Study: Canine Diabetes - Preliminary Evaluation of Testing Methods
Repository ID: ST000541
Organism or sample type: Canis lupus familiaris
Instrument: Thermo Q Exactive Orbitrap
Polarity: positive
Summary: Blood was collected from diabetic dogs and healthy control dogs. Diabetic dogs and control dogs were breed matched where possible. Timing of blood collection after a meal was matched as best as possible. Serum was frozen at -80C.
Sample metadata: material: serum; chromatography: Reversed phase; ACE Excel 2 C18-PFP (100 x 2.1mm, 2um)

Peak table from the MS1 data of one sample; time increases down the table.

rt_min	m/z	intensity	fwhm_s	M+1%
6.93	89.5066	8.4e5	4	-
6.93	82.0222	3.6e5	38	-
6.93	207.0871	9.4e5	5	11
6.93	212.2059	3.9e5	10	29
6.93	229.0690	9.8e5	2	9
6.94	183.0988	3.6e5	2	8
6.94	143.1064	3.1e5	3	-
6.96	244.1537	2.2e5	2	15
6.96	231.1333	2.6e5	2	11
6.96	311.1228	2.3e5	2	14
6.99	181.0716	8.8e5	2	7
6.99	160.0965	2.8e5	2	8
6.99	88.0757	2.4e5	12	-
7.00	178.1222	4.2e5	10	-
7.00	263.0843	1.7e5	2	12
7.01	82.0221	3.7e5	3	-
7.01	134.0444	2.0e5	2	-
7.02	183.0623	2.1e5	2	-
7.03	312.1293	5.9e5	2	14
7.03	216.1589	2.3e5	2	15
7.04	134.0361	3.2e5	2	-
7.04	129.0548	2.1e5	3	-
7.05	77.9985	1.7e5	7	-
7.06	323.1005	2.8e5	2	15
7.06	139.0514	7.7e5	2	-
7.06	270.1903	2.1e5	2	-
7.06	136.0727	1.9e5	3	-
7.06	214.1432	3.5e5	2	12
7.06	182.0798	2.8e5	4	9
7.07	210.0755	1.2e6	2	11
7.07	244.1536	4.7e5	4	14
7.07	165.5414	2.6e5	2	14
7.09	113.0595	8.1e5	3	6
7.09	126.0386	3.3e5	2	-
7.09	97.5144	3.2e5	84	-
7.10	140.5518	6.6e5	2	-
7.10	142.0860	6.4e5	2	9
7.11	116.0163	1.8e5	2	-
7.12	172.0963	1.2e6	2	10
7.12	194.0783	1.2e6	2	7
7.12	217.1540	3.1e5	2	13
7.13	158.0961	9.1e5	4	13
7.13	230.1380	7.1e5	2	13
7.16	261.1437	7.1e5	2	11
7.16	302.1953	2.4e5	2	15
7.17	275.1094	3.2e5	2	14
7.17	270.1540	1.8e5	2	-
7.17	83.5169	1.7e5	10	-
7.18	231.1697	5.6e5	2	12
7.19	90.5068	1.7e5	8	-
7.21	247.1282	2.3e5	2	-
7.21	82.0221	4.5e5	10	-
7.22	160.0753	2.1e5	2	12
7.23	143.0700	4.6e5	2	-
7.23	88.0232	2.6e5	7	-
7.23	181.0831	4.5e5	2	7
7.23	141.0907	3.9e5	3	9
7.25	92.5222	5.7e5	149	-
7.26	155.0699	4.1e5	3	9
7.26	298.0048	2.1e5	2	13
7.26	141.1020	1.8e5	2	-
7.26	339.1290	4.9e5	2	17
7.26	361.1108	3.7e5	2	21
7.26	192.0685	3.6e5	2	-
7.26	207.0871	3.4e5	2	9
7.26	147.0438	1.9e5	2	-
7.27	102.0909	1.7e5	82	-
7.27	82.0221	4.0e5	2	-
7.29	244.1537	9.7e5	2	12
7.30	145.0349	1.3e6	205	-
7.30	146.9801	2.6e5	24	-
7.30	250.1067	2.3e5	2	14
7.32	79.0178	6.3e5	2	-
7.32	328.2320	1.4e6	2	15
7.32	161.0644	1.1e6	2	15
7.32	367.1268	1.7e5	2	-
7.33	88.0232	2.5e5	6	-
7.33	223.0936	2.3e5	2	-
7.35	77.9985	1.8e5	9	-
7.35	192.1378	5.3e5	4	13
7.35	82.0221	4.6e5	6	-
7.35	88.0757	2.4e5	16	-
7.37	225.1093	1.9e5	14	13
7.38	302.1954	1.3e6	2	18
7.38	83.5169	1.9e5	9	-
7.39	102.0609	1.8e5	1	-
7.40	89.5067	1.1e6	27	-
7.40	102.0062	1.8e5	2	-
7.40	130.5088	2.0e5	59	-
7.41	367.1490	5.4e5	2	19
7.41	258.1694	4.7e5	2	14
7.41	89.5067	9.0e5	1	-
7.41	82.0221	4.3e5	3	-
7.42	188.1277	1.8e5	2	-
7.43	144.0806	7.5e5	2	13
7.43	79.0178	7.1e5	7	-
7.43	192.0688	4.9e5	2	9
7.43	89.5066	9.9e5	1	-
7.43	143.0727	7.4e5	2	9
7.43	189.5249	4.6e5	2	19
7.43	160.0753	3.1e5	2	16
7.43	201.0330	2.9e5	2	18
7.43	262.0140	2.6e5	2	14
7.43	184.0752	5.9e5	2	17
7.43	180.5192	2.5e5	2	-
7.43	156.0806	2.3e5	2	-
7.44	88.0232	2.5e5	2	-
7.44	319.1354	2.4e5	2	14
7.44	95.0438	1.8e5	42	-
7.45	314.1802	2.9e5	2	-
7.45	307.9770	2.6e5	2	-
7.46	223.1070	2.9e5	2	14
7.46	231.1698	2.3e5	2	-
7.46	132.0806	1.3e6	6	10
7.46	82.0221	4.2e5	2	-
7.46	136.1119	2.5e5	3	-
7.47	152.0360	7.4e5	2	18
7.47	276.1798	2.0e5	2	15
7.47	140.5281	2.2e5	2	-
7.47	206.0443	1.8e5	2	-
7.49	215.0843	5.1e5	2	12
7.50	146.0598	6.0e5	2	10
7.50	170.0808	1.8e5	2	-
7.51	82.0221	4.9e5	4	-
7.51	243.1822	3.7e5	4	31
7.51	194.1746	2.4e5	9	11
7.51	89.5067	1.0e6	4	-
7.52	156.0802	1.9e5	2	-
7.52	88.0232	1.9e5	3	-
7.52	197.1280	2.1e5	2	15
7.53	372.2582	5.2e5	2	18
7.53	413.1405	1.9e5	1	-
7.53	89.5066	1.1e6	1	-
7.53	183.0774	4.9e5	2	12
7.53	217.0966	2.1e5	2	-
7.53	88.0232	2.1e5	5	-
7.54	97.9913	5.3e5	290	-
7.54	172.1022	2.0e5	8	-
7.55	230.1492	1.8e5	2	12
7.56	89.5066	1.1e6	2	-
7.56	82.0221	5.0e5	3	-
7.56	83.5169	2.0e5	5	-
7.56	91.0242	2.6e5	83	-
7.56	90.5068	2.0e5	8	-
7.56	135.0620	1.9e5	7	-
7.56	179.0725	1.9e5	2	17
7.57	123.0487	3.8e5	20	-
7.57	155.0699	2.6e5	2	-
7.57	102.0610	2.1e5	9	-
7.57	146.0597	7.2e5	2	8
7.57	210.1483	4.3e5	2	13
7.58	224.0911	6.0e5	2	13
7.58	117.0908	2.1e5	9	-
7.58	166.1434	1.9e5	9	-
7.58	152.0359	1.8e5	2	-
7.58	131.1065	2.3e5	9	11
7.58	83.5168	1.8e5	1	-
7.59	73.0648	2.2e5	9	-
7.59	102.0071	2.0e5	8	-
7.59	109.5214	2.0e5	35	-
7.59	229.1176	1.4e6	2	10
7.60	91.0273	1.4e6	261	-
7.60	172.0963	3.4e5	2	-
7.60	169.0854	2.2e5	2	12
7.60	77.9985	1.9e5	11	-
7.61	89.5066	1.1e6	2	-
7.62	119.0895	1.9e5	3	-
7.62	79.0178	8.2e5	11	-
7.62	134.0930	2.3e5	2	-
7.62	230.0972	1.2e6	2	19
7.62	207.1100	1.1e6	1	-
7.62	129.0907	5.7e5	3	-
7.62	162.1097	5.1e5	2	-
7.62	360.2011	4.4e5	2	-
7.62	204.0886	3.2e5	2	-
7.62	164.5610	1.8e5	2	-
7.63	118.0649	1.3e6	2	6
7.63	74.0235	9.7e5	2	11
7.63	143.0722	9.5e5	2	11
7.63	151.5441	6.6e5	2	-
7.63	115.0532	6.0e5	2	-
7.63	447.1324	4.4e5	2	-
7.63	190.0832	3.6e5	2	-
7.63	249.0600	3.2e5	2	-
7.63	142.0647	3.0e5	2	-
7.63	289.0490	1.4e6	2	15
7.63	144.0805	1.3e6	2	13
7.63	221.0922	8.0e5	2	-
7.63	170.0601	6.2e5	2	-
7.63	224.0699	4.1e5	2	-
7.63	77.0380	3.1e5	1	-
7.63	206.1766	2.6e5	2	-
7.63	651.2217	2.4e5	2	-
7.63	160.0755	1.4e6	2	-
7.63	243.0528	8.1e5	2	-
7.63	204.0905	4.2e5	1	-
7.63	205.4043	3.4e5	2	-
7.63	157.0758	3.3e5	2	-
7.63	237.0862	2.7e5	2	-
7.63	158.0594	2.1e5	2	-
7.63	163.0945	2.1e5	1	-
7.63	346.1537	1.9e5	1	-
7.63	305.0205	1.9e5	2	-
7.63	89.0378	1.9e5	2	-
7.64	163.0520	1.1e6	3	18
7.64	79.0178	8.4e5	1	-
7.64	113.0353	3.0e5	4	-
7.64	111.5407	9.5e5	4	-
7.64	142.5390	4.4e5	2	-
7.64	203.0821	3.1e5	2	-
7.64	77.0380	1.9e5	1	-
7.64	217.0961	8.5e5	2	-
7.64	161.0792	1.8e5	2	-
7.65	314.0864	2.7e5	2	-
7.65	363.1619	1.9e5	1	-
7.65	138.0546	1.3e6	2	8
7.65	120.0442	9.1e5	2	-
7.65	358.2058	2.7e5	1	-
7.65	108.5363	1.8e5	3	-
7.65	101.0710	2.9e5	85	-
7.66	88.0232	2.4e5	19	-
7.66	175.1074	1.8e5	1	-
7.66	171.9925	6.3e5	329	-
7.66	215.1246	3.3e5	6	-
7.66	100.0289	3.4e5	86	-
7.66	77.9985	1.9e5	2	-
7.68	83.5168	1.9e5	4	-
7.68	124.0755	3.1e5	2	-
7.69	89.5066	1.1e6	5	-
7.69	226.1044	2.3e5	3	-
7.69	144.0435	2.1e5	2	-
7.69	74.0601	3.0e5	46	-
7.69	84.0637	2.9e5	10	-
7.69	155.5282	2.2e5	2	16
7.70	261.1223	2.4e5	2	14
7.70	416.2845	2.1e5	2	23
7.70	264.1417	2.0e5	2	-
7.70	77.9985	1.7e5	8	-
7.70	393.2083	1.1e6	2	19
7.70	371.2265	9.3e5	2	17
7.70	91.5237	1.7e5	140	-
7.71	243.1822	4.4e5	5	32
7.71	98.9842	2.8e5	25	-
7.71	88.0756	2.4e5	4	-
7.73	296.1483	2.5e5	2	17
7.74	173.0298	5.3e5	199	-
7.74	82.0221	5.2e5	9	-
7.74	88.0756	2.3e5	3	-
7.74	111.1166	2.2e5	2	12
7.74	251.1018	4.1e5	2	15
7.74	174.1121	2.2e5	2	10
7.74	83.5168	1.8e5	1	-
7.74	89.5066	1.1e6	5	-
7.74	130.5088	2.1e5	35	-
7.75	295.1280	1.1e6	2	16
7.76	83.5168	1.9e5	2	-
7.77	70.0125	1.2e6	26	-
7.77	226.1043	1.7e5	2	-
7.77	99.0138	2.9e5	20	-
7.79	79.0178	4.5e5	4	-
7.79	83.5168	2.1e5	1	-
7.80	82.0221	5.1e5	2	-
7.80	214.0857	2.8e5	2	16
7.81	158.0961	6.7e5	3	-
7.81	221.1692	2.4e5	7	34
7.81	130.1588	1.2e6	3	9
7.81	83.5169	2.0e5	3	-
7.81	79.0178	4.4e5	2	-
7.81	175.1073	4.0e5	2	10
7.82	132.1016	3.6e5	3	8
7.82	250.0525	1.9e5	2	18
7.83	82.0221	5.5e5	5	-
7.84	89.5066	1.1e6	4	-
7.84	244.1537	3.0e5	2	16
7.84	127.0752	2.0e5	86	-
7.85	216.1013	6.0e5	2	18
7.85	415.2529	4.1e5	2	22
7.85	437.2348	5.1e5	2	19
7.85	79.0178	4.5e5	5	-
7.85	83.5168	2.0e5	1	-
7.86	267.1196	2.6e5	2	17
7.86	169.0856	2.7e5	3	11
7.87	209.0780	3.0e5	2	8
7.87	204.0652	2.4e5	2	15
7.88	160.0965	2.6e5	2	-
7.88	83.5168	1.7e5	1	-
7.88	89.5066	1.2e6	2	-
7.88	168.5618	2.6e5	1	-
7.88	180.0697	1.2e6	2	19
7.88	183.1011	1.9e5	7	-
7.92	289.1174	1.8e5	2	15
7.92	208.0598	3.9e5	2	11
7.92	82.0221	5.4e5	2	-
7.92	245.1852	4.0e5	2	15
7.93	216.1377	9.3e5	2	17
7.93	90.5067	1.9e5	3	-
7.93	102.0082	2.1e5	2	-
7.95	97.5144	3.2e5	141	-
7.95	102.0060	2.4e5	20	-
7.95	82.0221	5.7e5	4	-
7.95	265.1175	5.0e5	2	16
7.96	79.0178	4.4e5	7	-
7.96	88.0757	2.4e5	11	-
7.96	175.0784	5.1e5	2	9
7.97	267.1197	2.7e5	2	13
7.97	305.0946	1.0e6	2	17
7.97	83.5169	2.2e5	8	-
7.98	89.5066	1.3e6	1	-
7.98	476.3058	1.2e6	2	20
7.98	481.2613	2.6e5	2	24
7.98	459.2792	1.8e5	2	21
7.98	263.1019	3.3e5	2	14
7.99	377.1446	2.2e5	2	29
7.99	144.0806	1.8e5	2	-
7.99	321.0895	3.7e5	2	20
8.00	246.1693	1.2e6	2	11
8.00	89.5067	1.2e6	2	-
8.01	155.1175	4.3e5	2	9
8.02	83.5168	2.1e5	3	-
8.03	229.0995	4.3e5	2	11
8.03	278.1379	4.0e5	2	14
8.03	197.0780	2.6e5	2	-
8.03	88.0756	2.4e5	5	-
8.04	228.1012	4.8e5	2	-
8.04	90.5067	1.8e5	3	-
8.04	200.1064	5.6e5	2	18
8.04	156.1016	1.1e6	2	9
8.04	132.1016	6.0e5	2	6
8.04	156.5648	2.2e5	2	11
8.05	147.5595	1.4e6	2	-
8.05	168.0727	4.8e5	2	15
8.05	148.0613	2.0e5	2	-
8.05	86.0962	1.8e5	2	-
8.05	89.5066	1.2e6	2	-
8.05	79.0178	3.8e5	1	-
8.05	293.1900	2.3e5	4	40
8.06	70.0124	1.1e6	24	-
8.06	149.0230	2.7e5	11	8
8.06	232.0962	1.7e5	2	-
8.07	102.0069	2.3e5	11	-
8.08	278.1571	1.9e5	2	31
8.08	245.1853	1.8e5	2	15
8.09	88.0756	2.5e5	3	-
8.09	82.0221	5.3e5	1	-
8.09	140.5518	3.3e5	2	-
8.09	161.0651	2.0e5	2	18
8.09	160.0965	7.3e5	2	7
8.09	114.0913	3.0e5	3	9
8.10	520.3320	4.6e5	2	23
8.10	236.1307	4.0e5	2	11
8.10	169.0518	2.3e5	2	15
8.10	185.1279	2.2e5	3	-
8.10	171.0912	5.8e5	2	14
8.10	146.0929	4.5e5	2	8
8.10	79.0178	4.1e5	3	-
8.10	84.0637	3.7e5	3	-
8.10	169.0756	3.4e5	2	14
8.10	173.1070	3.0e5	2	-
8.10	99.0138	2.8e5	22	-
8.10	74.0235	1.9e5	2	-
8.10	130.0649	1.7e5	2	-
8.11	147.0306	1.9e5	140	-
8.11	329.1561	2.7e5	2	22
8.11	83.5168	2.6e5	3	-
8.11	224.1639	2.1e5	2	18
8.11	90.5066	1.7e5	5	-
8.12	199.9871	7.2e5	214	-
8.12	249.4935	2.9e5	22	-
8.13	373.1736	1.9e5	2	43
8.13	442.2651	2.0e5	2	27
8.13	83.5168	2.0e5	1	-
8.14	82.0221	6.1e5	6	-
8.14	88.0756	2.5e5	3	-
8.15	166.0860	4.1e5	2	12
8.15	83.5168	2.1e5	3	-
8.15	169.0855	3.0e5	5	10
8.16	249.2426	4.0e5	25	-
8.18	747.8566	4.6e5	2	73
8.18	383.9180	1.9e5	2	53
8.18	95.0438	2.1e5	33	-
8.19	248.2213	3.5e5	2	16
8.19	267.1195	2.7e5	2	11
8.19	102.0068	2.5e5	5	-
8.20	154.9899	5.0e5	273	-
8.20	564.3582	2.3e5	2	27
8.20	82.0221	5.4e5	3	-
8.21	234.0576	8.1e5	2	13
8.21	236.1308	5.0e5	2	11
8.21	83.5168	2.3e5	3	-
8.21	102.0074	2.3e5	2	-
8.21	211.0937	1.8e5	2	-
8.22	90.5067	1.8e5	6	-
8.23	188.1276	5.6e5	2	12
8.23	170.1172	5.2e5	2	10
8.23	79.0178	4.3e5	3	-
8.23	127.0463	3.9e5	2	-
8.23	136.0516	3.2e5	2	-
8.23	269.1353	1.8e5	3	9
8.23	196.0939	1.1e6	2	10
8.23	213.5986	1.0e6	2	16
